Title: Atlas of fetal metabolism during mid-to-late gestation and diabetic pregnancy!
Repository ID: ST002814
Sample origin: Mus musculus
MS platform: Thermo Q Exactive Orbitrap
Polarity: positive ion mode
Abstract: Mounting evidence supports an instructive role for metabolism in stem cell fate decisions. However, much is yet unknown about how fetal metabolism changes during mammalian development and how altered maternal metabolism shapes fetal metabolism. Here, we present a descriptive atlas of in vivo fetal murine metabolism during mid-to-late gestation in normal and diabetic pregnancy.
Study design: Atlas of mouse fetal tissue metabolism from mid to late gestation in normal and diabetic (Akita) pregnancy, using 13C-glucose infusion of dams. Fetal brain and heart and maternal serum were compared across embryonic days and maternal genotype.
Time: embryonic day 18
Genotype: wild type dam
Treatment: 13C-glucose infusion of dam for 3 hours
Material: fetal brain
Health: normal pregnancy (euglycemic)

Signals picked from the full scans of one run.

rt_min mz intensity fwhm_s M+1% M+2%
15.99 454.8670 6.6e3 199 - -
15.99 104.0589 4.8e3 38 - -
15.99 253.1460 4.5e3 144 - -
16.05 269.0029 9.9e3 187 - -
16.05 184.1325 6.0e3 186 - -
16.05 188.9568 4.7e3 74 - -
16.05 267.9750 4.5e3 70 - -
16.11 221.0160 1.2e4 290 - -
16.11 280.9822 9.7e3 260 - -
16.11 239.9628 9.5e3 271 - -
16.16 212.3407 5.3e3 31 - -
16.16 187.1320 5.1e3 122 - -
16.16 221.0730 4.6e3 52 - -
16.16 354.2826 4.5e3 28 - -
16.16 181.1214 4.4e3 143 - -
16.22 453.9000 6.2e3 139 - -
16.22 353.2048 5.2e3 108 - -
16.22 220.1317 4.8e3 55 - -
16.28 216.0470 8.6e3 169 - -
16.28 432.8845 8.5e3 243 - -
16.28 709.9308 5.2e3 31 - -
16.28 355.9431 4.6e3 122 - -
16.34 173.0161 1.6e4 180 - -
16.34 212.0486 9.1e3 62 - -
16.34 183.1371 5.9e3 42 - -
16.34 152.0698 5.6e3 146 - -
16.34 218.1094 5.1e3 84 - -
16.34 377.9235 4.8e3 44 - -
16.34 227.1991 4.8e3 83 - -
16.34 119.0852 4.3e3 31 - -
16.39 351.9353 3.2e4 212 - -
16.39 212.1169 1.6e4 41 - -
16.39 202.0676 1.2e4 281 - -
16.39 373.9428 1.1e4 202 - -
16.39 300.1927 6.8e3 208 - -
16.39 108.0806 5.2e3 27 - -
16.39 91.0540 5.2e3 28 - -
16.39 81.0172 5.0e3 62 - -
16.39 538.8369 5.0e3 21 - -
16.39 113.0594 4.7e3 86 - -
16.39 236.1113 4.6e3 41 - -
16.39 216.1947 4.5e3 31 - -
16.45 132.0762 8.9e4 34 - -
16.45 212.0743 2.0e4 38 - -
16.45 450.0075 7.5e3 180 - -
16.45 275.9766 7.4e3 209 - -
16.45 156.9898 5.9e3 58 - -
16.45 134.0442 5.5e3 120 - -
16.51 250.9927 2.9e4 191 - -
16.51 212.1081 1.8e4 83 - -
16.51 212.0724 1.6e4 44 - -
16.51 325.9586 6.9e3 156 - -
16.51 294.0235 6.7e3 191 - -
16.51 261.9444 6.4e3 219 - -
16.51 179.0096 5.2e3 27 - -
16.51 104.0819 4.3e3 65 - -
16.56 197.0159 7.3e4 212 - -
16.56 297.9583 3.4e4 222 - -
16.56 274.9923 3.0e4 226 - -
16.56 251.9767 2.2e4 198 - -
16.56 418.8907 2.0e4 212 - -
16.56 197.0079 1.3e4 277 - -
16.56 370.9798 1.2e4 250 34 -
16.56 173.1277 9.1e3 362 - -
16.56 257.9659 8.3e3 202 - -
16.56 240.0468 7.2e3 222 - -
16.56 155.9894 5.9e3 128 - -
16.56 419.9127 4.7e3 79 - -
16.56 541.0401 4.5e3 31 - -
16.56 215.1563 4.3e3 79 - -
16.56 129.0905 4.2e3 56 - -
16.56 255.2305 4.1e3 17 - -
16.56 230.1737 4.0e3 21 - -
16.62 346.9798 2.6e4 195 - -
16.62 378.8984 1.7e4 208 - -
16.62 157.0277 9.8e3 345 - -
16.62 256.9818 9.0e3 216 - -
16.62 403.9354 8.8e3 202 - -
16.62 245.0186 8.3e3 184 - -
16.62 199.9789 7.8e3 184 - -
16.62 352.9693 7.1e3 149 - -
16.62 259.9613 6.1e3 187 - -
16.62 136.9456 5.7e3 257 - -
16.62 400.8804 5.0e3 24 - -
16.62 116.0016 4.7e3 31 - -
16.68 212.1298 4.3e4 34 - -
16.68 375.9350 1.8e4 264 - -
16.68 337.9388 8.4e3 219 - -
16.68 311.9429 7.3e3 213 - -
16.68 199.0134 5.0e3 58 - -
16.68 198.0157 4.7e3 82 - -
16.68 313.9320 4.6e3 41 - -
16.73 277.9559 1.1e4 180 - -
16.73 162.0697 1.0e4 256 - -
16.73 260.9962 6.8e3 153 - -
16.73 219.9880 4.9e3 83 - -
16.73 178.9020 4.8e3 38 - -
16.73 153.0499 4.5e3 51 - -
16.79 212.0626 4.8e4 41 - -
16.79 247.9814 1.1e4 205 - -
16.79 180.0019 6.7e3 163 - -
16.79 124.0432 5.4e3 75 - -
16.79 91.0540 4.7e3 24 - -
16.85 203.9926 7.5e3 159 - -
16.85 118.0495 4.7e3 76 - -
16.85 415.9133 4.4e3 21 - -
16.90 92.0706 5.4e3 34 - -
16.90 100.0243 4.9e3 250 - -
16.96 545.9959 7.9e3 177 - -
17.02 212.0515 2.0e4 48 - -
17.02 212.0129 1.9e4 93 - -
17.02 174.0001 1.8e4 197 - -
17.02 233.9664 1.6e4 177 - -
17.02 538.8361 5.2e3 41 - -
17.02 250.1787 4.6e3 24 - -
17.02 375.9230 4.2e3 21 - -
17.08 219.9817 3.6e4 204 - -
17.08 156.0019 7.0e3 170 - -
17.14 274.9424 1.9e4 194 - -
17.14 212.0771 1.3e4 55 - -
17.14 216.1221 5.9e3 86 - -
17.14 360.9003 4.7e3 58 - -
17.20 143.0389 1.5e5 257 - -
17.20 212.1140 1.7e4 21 - -
17.20 300.9213 1.2e4 204 - -
17.20 90.1108 8.4e3 305 - -
17.20 214.1789 4.9e3 41 - -
17.25 212.0592 5.5e4 65 - -
17.25 273.9584 4.9e4 201 - -
17.25 212.1045 3.7e4 64 - -
17.25 120.0232 1.4e4 207 - -
17.25 205.1173 5.1e3 51 - -
17.25 299.9545 5.0e3 51 - -
17.25 183.1371 4.8e3 69 - -
17.25 419.8898 4.6e3 17 - -
17.25 206.1381 4.2e3 48 - -
17.31 137.9832 3.5e4 311 - -
17.31 199.9950 1.7e4 197 - -
17.31 356.0037 7.4e3 254 - -
17.31 179.0096 5.8e3 27 - -
17.31 159.1009 5.2e3 92 - -
17.31 187.1318 5.0e3 28 - -
17.31 118.0903 4.7e3 82 - -
17.31 88.0579 4.4e3 48 - -
17.31 282.9236 3.9e3 27 - -
17.37 374.9011 2.6e4 194 - -
17.37 359.9201 1.0e4 180 - -
17.37 222.9451 7.3e3 173 - -
17.37 239.9309 6.3e3 41 - -
17.37 321.9107 5.7e3 75 - -
17.42 196.9659 1.1e4 184 - -
17.42 384.9030 7.2e3 134 - -
17.42 189.1220 5.3e3 38 - -
17.42 384.2186 4.5e3 65 - -
17.48 258.9271 5.3e3 79 - -
17.54 212.1264 5.7e4 92 - -
17.54 120.9719 5.3e4 294 14 -
17.54 162.9282 3.4e4 229 - -
17.54 203.9548 3.1e4 288 - -
17.54 212.1076 1.6e4 68 - -
17.54 126.0521 1.4e4 72 - -
17.54 178.9678 1.1e4 113 - -
17.54 102.0128 7.7e3 225 - -
17.54 438.8376 5.8e3 124 - -
17.54 244.9323 5.1e3 41 - -
17.54 91.0539 4.7e3 69 - -
17.59 296.9243 3.2e4 131 - -
17.59 195.9818 3.2e4 162 - -
17.59 340.9137 2.2e4 113 - -
17.59 422.8621 1.4e4 58 - -
17.59 306.9267 8.3e3 58 - -
17.59 260.9105 7.7e3 89 - -
17.59 95.0396 5.8e3 79 - -
17.59 220.9183 5.8e3 65 - -
17.59 358.8864 5.1e3 37 - -
17.59 134.0804 5.0e3 85 - -
17.59 282.9713 4.7e3 37 - -
17.59 219.9879 4.4e3 20 - -
17.65 198.9608 1.2e4 82 - -
17.65 400.8802 5.6e3 41 - -
17.65 201.1585 5.5e3 27 - -
17.65 240.9173 5.0e3 34 - -
17.65 221.0728 4.8e3 75 - -
17.71 215.9723 1.0e4 173 - -
17.71 215.0752 8.2e3 284 - -
17.71 146.9248 6.2e3 21 - -
17.71 458.8829 5.5e3 48 - -
17.71 224.9400 5.1e3 31 - -
17.71 118.0496 4.5e3 41 - -
17.76 212.0095 2.1e4 17 - -
17.76 136.9492 2.0e4 222 - -
17.76 212.1738 1.9e4 31 - -
17.76 406.8851 1.6e4 44 - -
17.76 166.9741 1.5e4 175 - -
17.76 212.1355 1.4e4 69 - -
17.76 122.9694 7.3e3 264 - -
17.76 278.9264 7.2e3 62 - -
17.76 462.8561 6.3e3 31 - -
17.76 161.9980 6.2e3 281 - -
17.76 200.9498 5.5e3 41 - -
